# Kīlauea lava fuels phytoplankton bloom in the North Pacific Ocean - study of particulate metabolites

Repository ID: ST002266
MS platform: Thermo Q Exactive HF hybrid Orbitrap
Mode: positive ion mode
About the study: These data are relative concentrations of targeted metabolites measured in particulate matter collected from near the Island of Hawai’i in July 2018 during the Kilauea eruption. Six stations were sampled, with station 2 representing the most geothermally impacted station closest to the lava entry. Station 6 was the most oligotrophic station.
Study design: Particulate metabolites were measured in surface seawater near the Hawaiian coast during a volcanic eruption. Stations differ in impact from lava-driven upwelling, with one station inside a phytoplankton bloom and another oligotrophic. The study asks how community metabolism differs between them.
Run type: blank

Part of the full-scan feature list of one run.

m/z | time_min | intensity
270.9721 | 0.60 | 4.2e6
259.4642 | 0.60 | 3.3e6
260.4628 | 0.60 | 1.9e6
278.9610 | 0.60 | 1.9e6
316.9431 | 0.60 | 1.1e6
343.9401 | 0.60 | 1.0e6
318.9753 | 0.60 | 9.1e5
279.9775 | 0.60 | 8.7e5
336.4517 | 0.60 | 8.4e5
311.9988 | 0.60 | 7.9e5
147.5161 | 0.60 | 7.9e5
150.9962 | 0.60 | 7.5e5
316.2770 | 0.60 | 7.5e5
352.4524 | 0.60 | 6.9e5
288.9827 | 0.60 | 3.0e6
172.0241 | 0.60 | 2.7e6
129.9811 | 0.60 | 1.8e6
183.5321 | 0.60 | 1.6e6
339.4301 | 0.60 | 1.1e6
339.9278 | 0.60 | 1.0e6
173.0229 | 0.60 | 8.8e5
139.4867 | 0.60 | 8.0e5
111.5327 | 0.60 | 7.8e5
149.0082 | 0.60 | 7.6e5
168.5049 | 0.60 | 7.3e5
359.4427 | 0.60 | 7.1e5
282.4492 | 0.60 | 7.0e5
148.9905 | 0.60 | 7.0e5
165.5083 | 0.60 | 6.9e5
154.0135 | 0.61 | 4.8e7
150.4944 | 0.61 | 1.9e7
142.5056 | 0.61 | 1.3e7
151.5108 | 0.61 | 1.2e7
171.0076 | 0.61 | 1.0e7
138.9863 | 0.61 | 7.7e6
147.9916 | 0.61 | 5.2e6
141.4890 | 0.61 | 4.1e6
143.5044 | 0.61 | 3.4e6
304.9419 | 0.61 | 3.3e6
152.5096 | 0.61 | 3.1e6
140.0028 | 0.61 | 2.9e6
130.9976 | 0.61 | 2.8e6
143.0059 | 0.61 | 2.7e6
233.4656 | 0.61 | 2.3e6
146.9751 | 0.61 | 2.2e6
195.9589 | 0.61 | 2.1e6
136.4836 | 0.61 | 2.1e6
127.4784 | 0.61 | 2.1e6
179.9812 | 0.61 | 2.0e6
237.9833 | 0.61 | 1.9e6
160.5161 | 0.61 | 1.8e6
230.9760 | 0.61 | 1.6e6
197.9919 | 0.61 | 1.6e6
150.9947 | 0.61 | 1.6e6
172.0062 | 0.61 | 1.5e6
305.9406 | 0.61 | 1.3e6
177.0163 | 0.61 | 1.2e6
293.4339 | 0.61 | 1.0e6
185.0051 | 0.61 | 9.7e5
356.9218 | 0.61 | 9.4e5
156.0111 | 0.61 | 9.4e5
131.9964 | 0.61 | 8.8e5
221.9707 | 0.61 | 8.6e5
226.4753 | 0.61 | 8.5e5
332.6038 | 0.61 | 8.4e5
140.5032 | 0.61 | 8.1e5
265.4869 | 0.61 | 7.9e5
139.9852 | 0.61 | 7.7e5
301.4228 | 0.61 | 7.5e5
305.9585 | 0.61 | 7.4e5
436.9150 | 0.61 | 7.3e5
177.9483 | 0.61 | 7.2e5
137.9698 | 0.61 | 7.0e5
162.0023 | 0.61 | 3.8e7
202.9973 | 0.61 | 2.7e7
174.5268 | 0.61 | 2.5e7
163.0188 | 0.61 | 2.3e7
182.5156 | 0.61 | 1.4e7
155.0122 | 0.61 | 1.4e7
159.4996 | 0.61 | 1.0e7
218.9749 | 0.61 | 9.4e6
244.0239 | 0.61 | 8.2e6
169.9911 | 0.61 | 7.3e6
175.5256 | 0.61 | 6.8e6
244.9736 | 0.61 | 5.9e6
236.9848 | 0.61 | 5.2e6
163.0011 | 0.61 | 4.9e6
221.0079 | 0.61 | 4.4e6
158.4831 | 0.61 | 3.9e6
162.5026 | 0.61 | 3.6e6
133.5003 | 0.61 | 3.1e6
203.9981 | 0.61 | 2.7e6
224.4602 | 0.61 | 2.7e6
260.0015 | 0.61 | 2.4e6
151.4931 | 0.61 | 2.4e6
312.9308 | 0.61 | 2.4e6
250.4729 | 0.61 | 2.3e6
242.4841 | 0.61 | 2.2e6
229.9596 | 0.61 | 2.1e6
225.4766 | 0.61 | 1.9e6
190.5043 | 0.61 | 1.9e6
183.5143 | 0.61 | 1.9e6
162.5041 | 0.61 | 1.9e6
245.9722 | 0.61 | 1.7e6
160.4984 | 0.61 | 1.6e6
325.4553 | 0.61 | 1.6e6
252.9623 | 0.61 | 1.5e6
296.9532 | 0.61 | 1.4e6
167.4883 | 0.61 | 1.4e6
222.9872 | 0.61 | 1.4e6
195.0402 | 0.61 | 1.2e6
346.9182 | 0.61 | 1.2e6
384.9177 | 0.61 | 1.1e6
183.0158 | 0.61 | 1.1e6
313.9289 | 0.61 | 1.1e6
368.9396 | 0.61 | 1.1e6
232.4490 | 0.61 | 1.0e6
322.9342 | 0.61 | 1.0e6
333.4441 | 0.61 | 1.0e6
218.4516 | 0.61 | 1.0e6
317.4666 | 0.61 | 1.0e6
197.0063 | 0.61 | 9.9e5
331.9377 | 0.61 | 9.6e5
234.4952 | 0.61 | 9.6e5
447.9134 | 0.61 | 9.5e5
337.9297 | 0.61 | 9.4e5
321.9364 | 0.61 | 8.5e5
311.4577 | 0.61 | 8.4e5
452.8924 | 0.61 | 8.1e5
225.4589 | 0.61 | 8.1e5
326.4536 | 0.61 | 8.0e5
313.9472 | 0.61 | 8.0e5
164.4918 | 0.61 | 7.8e5
274.4602 | 0.61 | 7.6e5
340.9448 | 0.61 | 7.3e5
424.8975 | 0.61 | 7.0e5
257.4980 | 0.61 | 6.9e5
149.4778 | 0.62 | 1.4e6
178.9964 | 0.62 | 1.2e6
135.4671 | 0.62 | 1.0e6
293.9617 | 0.62 | 9.5e5
155.9803 | 0.62 | 9.2e5
367.4317 | 0.62 | 8.0e5
279.4617 | 0.62 | 8.0e5
351.4540 | 0.62 | 7.3e5
185.4983 | 0.62 | 7.1e5
211.0038 | 0.62 | 8.9e6
286.9497 | 0.62 | 5.7e6
267.4530 | 0.62 | 4.3e6
316.9778 | 0.62 | 3.6e6
332.9552 | 0.62 | 2.7e6
195.9766 | 0.62 | 2.2e6
259.9648 | 0.62 | 1.8e6
268.4515 | 0.62 | 1.7e6
187.9877 | 0.62 | 1.5e6
309.9393 | 0.62 | 1.5e6
315.4379 | 0.62 | 1.4e6
176.5538 | 0.62 | 1.3e6
208.4833 | 0.62 | 1.3e6
281.4505 | 0.62 | 1.2e6
266.4364 | 0.62 | 1.2e6
279.9595 | 0.62 | 1.2e6
139.9879 | 0.62 | 1.2e6
327.9625 | 0.62 | 1.2e6
299.4742 | 0.62 | 1.1e6
336.9495 | 0.62 | 1.1e6
263.9337 | 0.62 | 9.8e5
287.4504 | 0.62 | 9.2e5
348.9327 | 0.62 | 8.5e5
294.9385 | 0.62 | 8.4e5
288.9469 | 0.62 | 8.2e5
291.9286 | 0.62 | 8.2e5
302.9273 | 0.62 | 7.4e5
181.0717 | 0.62 | 7.3e5
123.0405 | 0.63 | 6.2e8
94.0456 | 0.63 | 2.1e8
102.0343 | 0.63 | 1.4e8
141.0509 | 0.63 | 8.2e7
97.9918 | 0.63 | 8.1e7
124.0414 | 0.63 | 8.0e7
164.0669 | 0.63 | 7.9e7
90.5264 | 0.63 | 4.4e7
139.0179 | 0.63 | 4.0e7
95.0444 | 0.63 | 3.9e7
94.5460 | 0.63 | 3.0e7
94.5472 | 0.63 | 1.9e7
118.0352 | 0.63 | 1.2e7
102.5360 | 0.63 | 1.1e7
165.0678 | 0.63 | 1.1e7
101.0256 | 0.63 | 1.0e7
239.9667 | 0.63 | 1.0e7
142.0518 | 0.63 | 1.0e7
280.9933 | 0.63 | 9.8e6
218.9925 | 0.63 | 9.0e6
180.0730 | 0.63 | 7.5e6
103.0508 | 0.63 | 6.9e6
198.4793 | 0.63 | 6.3e6
199.4958 | 0.63 | 5.0e6
95.5460 | 0.63 | 3.9e6
104.0307 | 0.63 | 3.9e6
